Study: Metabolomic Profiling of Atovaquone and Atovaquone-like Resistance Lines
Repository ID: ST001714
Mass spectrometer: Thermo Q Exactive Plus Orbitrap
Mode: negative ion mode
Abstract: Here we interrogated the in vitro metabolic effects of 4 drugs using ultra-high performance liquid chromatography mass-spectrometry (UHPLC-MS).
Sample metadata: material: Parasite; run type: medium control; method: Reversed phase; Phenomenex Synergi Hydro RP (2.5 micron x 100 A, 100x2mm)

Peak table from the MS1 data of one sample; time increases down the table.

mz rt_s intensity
114.056 506 2.2e5
198.054 506 2.1e5
168.914 506 2.1e5
272.155 506 2.0e5
164.889 506 1.8e5
87.009 506 1.8e5
111.020 506 1.7e5
195.043 506 1.7e5
152.884 506 1.6e5
274.962 506 1.6e5
260.975 506 1.6e5
149.061 506 1.6e5
162.893 506 1.5e5
188.963 506 1.5e5
150.886 506 1.4e5
131.944 506 1.4e5
139.017 506 1.4e5
162.888 506 1.4e5
381.009 506 1.4e5
133.014 506 1.4e5
210.931 506 1.3e5
149.024 506 1.3e5
145.062 506 1.3e5
170.911 506 1.2e5
280.978 506 1.2e5
162.842 506 1.2e5
171.102 506 1.1e5
132.923 506 1.1e5
114.934 506 1.1e5
158.890 506 1.1e5
208.074 506 1.1e5
98.967 506 1.1e5
170.082 506 1.1e5
160.893 506 1.1e5
200.972 506 1.0e5
222.098 506 1.0e5
168.043 506 1.0e5
264.137 506 9.9e4
173.104 506 9.5e4
184.038 506 9.1e4
159.894 506 8.9e4
220.996 506 8.7e4
99.045 506 8.7e4
250.158 506 8.6e4
138.020 507 6.1e5
143.021 509 2.0e5
158.118 509 1.8e5
122.033 509 1.4e5
162.996 509 1.3e5
146.983 509 1.3e5
160.935 509 1.1e5
248.142 509 1.0e5
204.124 509 9.8e4
185.043 510 4.9e5
155.002 510 4.4e5
158.046 511 1.7e5
274.152 512 1.1e5
169.048 513 1.2e5
171.027 514 2.1e5
121.944 517 5.4e5
188.017 517 1.9e5
239.906 517 1.0e5
227.117 517 4.0e5
99.962 517 3.6e5
195.933 517 1.2e5
213.013 517 1.1e5
225.994 518 1.7e5
283.179 518 1.3e5
129.976 518 1.2e5
204.924 518 1.1e5
162.914 518 2.5e5
198.907 518 1.1e5
326.193 518 1.1e5
279.924 518 1.0e5
301.906 518 1.0e5
266.924 519 2.9e5
436.879 520 9.6e4
351.902 520 1.9e5
260.907 520 1.2e5
147.963 522 1.1e5
163.912 523 1.3e5
125.981 523 1.1e5
299.892 524 9.0e4
162.913 525 5.5e5
209.949 525 3.2e5
159.919 525 2.5e5
247.892 525 1.8e5
222.952 531 3.1e5
148.970 531 2.1e5
162.940 531 1.6e5
345.885 531 1.3e5
240.925 531 8.9e4
316.921 532 2.1e5
237.950 532 1.6e5
219.977 534 5.0e5
99.962 535 3.1e5
129.976 535 1.4e5
283.179 535 1.1e5
195.933 535 1.1e5
198.907 535 8.9e4
301.980 535 8.6e4
204.924 536 8.8e4
225.994 537 1.8e5
229.114 537 1.1e5
181.947 537 6.2e5
121.944 537 5.4e5
213.013 537 8.9e4
227.117 538 3.2e5
188.017 538 3.0e5
127.017 542 1.2e5
258.157 544 1.9e5
119.035 545 2.5e5
118.969 546 6.2e5
200.098 546 6.1e5
94.925 546 5.4e5
87.009 546 5.0e5
132.946 546 3.5e5
156.925 546 3.0e5
256.160 546 2.9e5
112.986 546 2.5e5
216.093 546 2.3e5
195.098 546 2.1e5
148.061 546 2.0e5
211.074 546 2.0e5
171.139 546 1.9e5
132.900 546 1.7e5
210.038 546 1.6e5
185.994 546 1.4e5
127.017 546 1.3e5
168.914 546 1.1e5
149.024 546 1.0e5
399.948 546 1.0e5
192.088 546 9.7e4
181.017 546 9.6e4
141.000 546 9.1e4
145.062 546 8.9e4
157.123 547 4.1e5
204.051 547 3.9e5
135.895 547 3.4e5
176.002 547 2.8e5
153.868 547 1.9e5
132.923 547 1.5e5
198.054 547 1.5e5
216.928 547 1.4e5
169.012 547 1.3e5
212.887 547 1.1e5
159.894 547 9.8e4
195.043 547 9.2e4
284.155 548 1.4e5
218.090 549 1.5e5
144.967 550 1.0e5
286.152 550 8.6e4
186.966 553 3.9e5
102.957 553 1.4e5
143.021 554 2.1e5
137.892 554 1.2e5
218.043 554 1.1e5
198.975 555 2.1e5
100.040 555 1.7e5
155.866 555 1.1e5
130.957 555 9.8e4
141.034 555 8.4e4
188.963 556 1.3e5
160.998 559 6.7e5
145.992 559 2.1e5
260.976 559 1.7e5
117.056 559 1.6e5
162.893 559 1.4e5
164.957 559 1.0e5
211.010 559 5.5e5
115.040 559 2.3e5
132.923 559 1.7e5
171.027 561 2.7e5
204.124 561 1.6e5
101.934 561 1.1e5
141.034 561 8.7e4
114.934 562 2.0e5
85.029 562 1.5e5
115.076 562 1.4e5
146.983 562 9.8e4
162.996 562 1.9e5
156.991 563 2.8e5
119.035 563 2.4e5
143.107 564 1.9e5
210.090 564 1.2e5
160.893 564 1.0e5
145.050 564 9.1e4
156.895 564 8.7e4
209.004 564 3.0e5
116.921 564 1.8e5
224.023 564 1.3e5
102.020 564 9.7e4
141.000 564 9.3e4
131.944 565 2.6e5
272.155 565 1.6e5
280.979 566 9.5e4
132.923 567 1.6e5
99.006 567 1.5e5
118.927 567 1.3e5
128.950 567 1.1e5
155.002 568 6.0e5
113.022 568 1.7e5
274.152 568 1.1e5
141.000 568 9.1e4
113.926 569 9.3e4
158.119 570 4.8e5
117.929 570 4.7e5
180.022 571 1.1e5
167.046 578 9.5e4
138.020 600 2.3e5
372.171 612 1.3e5
378.188 612 1.0e5
250.158 612 8.8e4
272.140 615 1.3e5
274.203 617 1.3e5
276.199 617 1.3e5
296.184 618 5.2e5
245.114 618 2.2e5
260.023 618 2.1e5
310.169 619 1.0e5
117.019 624 2.5e5
263.013 625 9.9e4
305.023 626 4.3e5
181.010 626 2.3e5
321.103 626 9.6e4
267.046 627 1.1e5
179.046 627 8.6e4
153.031 627 1.1e5
289.213 628 1.1e5
199.059 629 1.3e5
171.066 629 6.0e5
117.056 629 4.3e5
210.150 629 3.8e5
145.051 629 3.3e5
313.098 629 2.8e5
265.169 629 2.2e5
194.046 629 1.8e5
309.100 629 1.5e5
256.996 629 1.3e5
333.195 629 1.2e5
319.216 629 1.1e5
285.255 629 9.9e4
341.318 629 9.2e4
345.088 630 5.0e5
384.149 630 4.6e5
127.040 630 3.3e5
354.138 630 2.6e5
321.232 630 2.5e5
189.008 630 1.8e5
174.992 630 1.8e5
335.247 630 1.6e5
328.122 630 1.5e5
320.200 630 1.4e5
318.184 630 1.3e5
336.195 630 1.3e5
291.008 630 1.1e5
136.077 630 1.0e5
329.093 630 9.7e4
283.029 630 1.0e5
463.013 631 1.1e5
230.869 631 9.9e4
381.010 632 5.9e5
159.939 632 2.3e5
366.994 632 1.5e5
398.982 632 1.3e5
316.979 632 5.2e5
284.991 632 4.7e5
210.932 632 4.1e5
201.026 632 4.0e5
261.029 632 2.8e5
254.959 632 2.8e5
456.996 632 2.2e5
238.969 632 2.0e5
392.965 632 1.8e5
168.914 632 1.5e5
212.927 632 1.2e5
360.977 632 1.1e5
292.935 632 1.1e5
161.936 632 1.0e5
350.948 632 9.4e4
247.014 632 9.0e4
110.958 633 5.3e5
274.962 633 3.1e5
220.996 633 3.0e5
158.939 633 2.1e5
302.963 633 1.1e5
231.979 633 1.1e5
356.965 633 1.0e5
162.842 633 1.0e5
164.839 633 1.0e5
170.911 633 8.7e4
178.943 633 1.2e5
343.033 633 1.1e5
220.960 634 1.8e5
206.032 636 2.7e5
162.042 636 1.2e5
204.942 636 1.2e5
153.031 638 3.0e5
372.171 638 2.3e5
232.975 640 1.1e5
255.822 640 9.6e4
257.819 641 9.1e4
212.003 644 8.5e4
199.805 658 2.0e5
155.866 658 1.2e5
201.041 661 1.6e5
199.022 661 1.1e5
296.184 664 5.9e5
197.808 664 4.1e5
195.811 664 3.1e5
153.869 664 2.0e5
272.140 664 1.6e5
175.025 664 1.0e5
276.199 665 2.1e5
274.203 665 1.5e5
310.169 665 1.1e5
378.188 665 9.3e4
250.158 667 8.9e4
177.077 669 1.1e5
217.065 671 1.5e5
172.991 679 3.4e5
204.124 681 1.4e5
382.110 682 1.1e5
286.091 682 1.0e5
376.093 682 8.5e4
276.062 682 6.0e5
281.099 682 3.4e5
437.214 682 2.4e5
316.080 682 1.4e5
318.029 683 4.0e5
181.026 683 1.6e5
204.124 683 1.4e5
146.082 683 9.3e4
116.035 684 1.7e5
219.087 685 1.3e5
126.953 688 2.4e5
145.041 688 2.0e5
238.085 691 1.4e5
164.035 691 1.3e5
141.055 691 2.6e5
233.103 694 6.3e5
224.056 694 1.7e5
262.130 694 8.5e4
284.155 696 1.5e5
141.055 697 3.0e5
216.160 701 1.2e5
286.152 703 1.1e5
222.090 704 2.4e5
192.028 704 8.9e4
110.025 704 2.2e5
158.983 707 1.4e5
277.076 708 2.8e5
246.135 710 1.5e5
282.098 713 9.6e4
162.020 713 9.5e4
235.072 715 1.3e5
393.289 716 8.4e4
352.159 717 1.5e5
183.027 718 4.1e5
131.035 720 3.1e5
263.007 720 2.4e5
211.059 720 1.1e5
265.003 720 1.0e5
174.077 722 9.1e4
219.143 723 4.2e5
273.066 723 2.8e5
279.083 723 2.5e5
355.069 723 1.3e5
247.072 724 1.5e5
112.004 725 1.7e5
155.033 726 2.5e5
114.092 726 2.3e5
115.004 726 3.7e5
204.124 726 1.7e5
158.119 728 4.5e5
333.055 729 1.2e5
161.045 731 1.7e5
229.192 731 1.0e5
159.030 731 8.8e4
251.051 733 6.0e5
327.038 733 2.9e5
145.004 733 2.3e5
154.015 733 1.9e5
265.169 733 1.7e5
147.030 733 1.6e5
170.082 733 1.5e5
199.109 733 1.4e5
157.051 736 2.0e5
161.082 739 1.7e5
289.213 739 1.3e5
210.090 739 1.1e5
281.181 739 9.4e4
133.014 742 6.0e5
144.066 742 2.0e5
204.124 743 1.5e5
279.184 744 3.0e5
173.101 744 1.1e5
272.223 745 1.1e5
167.033 747 1.6e5
303.229 748 1.7e5
